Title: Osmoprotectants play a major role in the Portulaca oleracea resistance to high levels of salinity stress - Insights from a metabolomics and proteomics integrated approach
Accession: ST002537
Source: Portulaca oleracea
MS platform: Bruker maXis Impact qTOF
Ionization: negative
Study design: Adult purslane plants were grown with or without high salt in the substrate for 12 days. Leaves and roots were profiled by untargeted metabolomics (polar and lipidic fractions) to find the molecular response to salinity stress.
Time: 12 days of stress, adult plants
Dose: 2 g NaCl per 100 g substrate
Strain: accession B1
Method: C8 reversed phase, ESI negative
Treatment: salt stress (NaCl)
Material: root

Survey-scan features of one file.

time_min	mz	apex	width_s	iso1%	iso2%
16.68	518.2	8.5e2	8	-	-
16.68	293.2	7.9e2	8	-	-
16.69	569.2	1.4e3	10	-	-
16.69	100.9	9.0e2	10	-	-
16.70	433.3	7.0e4	9	22	3
16.70	517.2	1.8e3	8	-	-
16.71	501.2	9.5e3	4	28	-
16.71	506.3	7.6e2	3	-	-
16.71	84.0	1.4e3	79	-	-
16.73	100.9	1.1e3	13	-	-
16.76	326.2	6.2e3	26	-	-
16.77	117.9	7.6e2	12	-	-
16.78	265.1	1.2e3	7	-	-
16.78	409.1	5.8e2	3	-	-
16.79	297.2	1.9e3	90	-	-
16.82	293.2	6.1e2	3	-	-
16.85	121.0	6.7e2	6	-	-
16.85	461.2	5.7e2	2	-	-
16.85	325.2	4.4e4	24	-	-
16.86	327.2	1.7e3	23	-	-
16.90	383.1	5.8e2	3	-	-
16.91	379.2	9.4e2	20	-	-
16.91	145.9	7.4e2	1	-	-
16.92	394.2	1.3e3	18	-	-
16.94	393.2	6.4e3	18	-	-
16.95	113.9	8.3e2	11	-	-
16.95	306.9	9.4e2	2	-	-
16.95	238.9	8.2e2	7	-	-
16.96	452.9	1.2e3	5	-	-
16.96	461.2	9.1e2	7	-	-
16.96	520.9	7.4e2	3	-	-
16.96	157.0	9.4e2	13	-	-
16.97	249.0	8.0e3	8	-	-
16.97	316.9	5.4e3	6	-	-
16.97	384.9	2.4e3	5	-	-
16.97	536.9	8.8e2	3	-	-
16.97	529.1	7.5e2	5	-	-
16.97	468.9	1.2e3	5	-	-
16.98	181.0	3.7e3	11	-	-
17.00	130.0	1.7e3	13	-	-
17.00	552.9	7.0e2	4	-	-
17.01	332.9	3.7e3	7	-	-
17.01	400.9	1.9e3	7	-	-
17.01	484.9	1.2e3	7	-	-
17.02	416.9	1.8e3	6	-	-
17.02	500.8	9.7e2	5	-	-
17.03	113.0	1.9e4	12	-	-
17.04	160.9	7.1e2	3	-	-
17.05	264.9	4.2e3	7	-	-
17.05	280.9	1.7e3	5	-	-
17.05	103.0	1.5e3	11	-	-
17.05	432.9	1.1e3	5	-	-
17.05	348.9	2.0e3	5	-	-
17.05	364.9	1.1e3	6	-	-
17.06	196.9	1.6e3	6	-	-
17.06	129.0	3.1e3	7	-	-
17.10	409.1	1.9e3	6	35	-
17.10	333.1	1.4e3	5	-	-
17.10	277.1	1.0e3	1	-	-
17.10	379.2	9.8e2	2	-	-
17.10	340.2	1.1e3	4	-	-
17.11	325.2	4.5e4	2	-	-
17.11	265.1	1.6e4	3	13	5
17.11	311.2	6.4e3	3	20	-
17.11	297.1	4.0e3	2	-	-
17.11	231.9	1.5e3	1	-	-
17.12	134.9	1.5e3	2	-	-
17.12	187.9	9.4e2	5	-	-
17.12	340.9	7.5e3	2	-	-
17.12	342.9	5.6e3	2	-	-
17.12	192.9	5.3e3	2	-	-
17.12	90.9	2.8e3	2	-	-
17.12	175.0	1.7e3	2	-	-
17.12	146.9	1.6e3	3	-	-
17.12	330.8	1.6e3	2	-	-
17.12	194.9	1.5e3	2	-	-
17.12	92.9	1.5e3	1	-	-
17.12	337.9	1.2e3	2	-	-
17.12	182.9	1.0e3	12	-	-
17.12	425.8	6.8e2	1	-	-
17.13	344.9	1.6e3	2	-	-
17.13	189.9	1.3e3	2	-	-
17.13	322.9	1.2e3	2	-	-
17.13	338.9	2.0e3	2	-	-
17.13	316.9	7.6e2	3	-	-
17.13	179.0	7.5e2	2	-	-
17.18	123.9	6.7e2	2	-	-
17.21	172.9	9.1e2	4	-	-
17.21	170.9	1.2e3	6	-	-
17.21	328.8	6.1e2	3	-	-
17.22	180.9	2.3e3	11	-	-
17.23	326.8	1.2e3	9	-	-
17.23	136.9	8.4e2	3	-	-
17.26	190.9	5.8e3	11	-	-
17.27	336.9	2.7e3	7	-	-
17.27	297.2	6.1e2	2	-	-
17.27	146.9	2.9e3	10	-	-
17.27	171.9	1.1e3	8	-	-
17.27	317.9	6.3e2	4	-	-
17.28	498.8	1.2e3	5	-	-
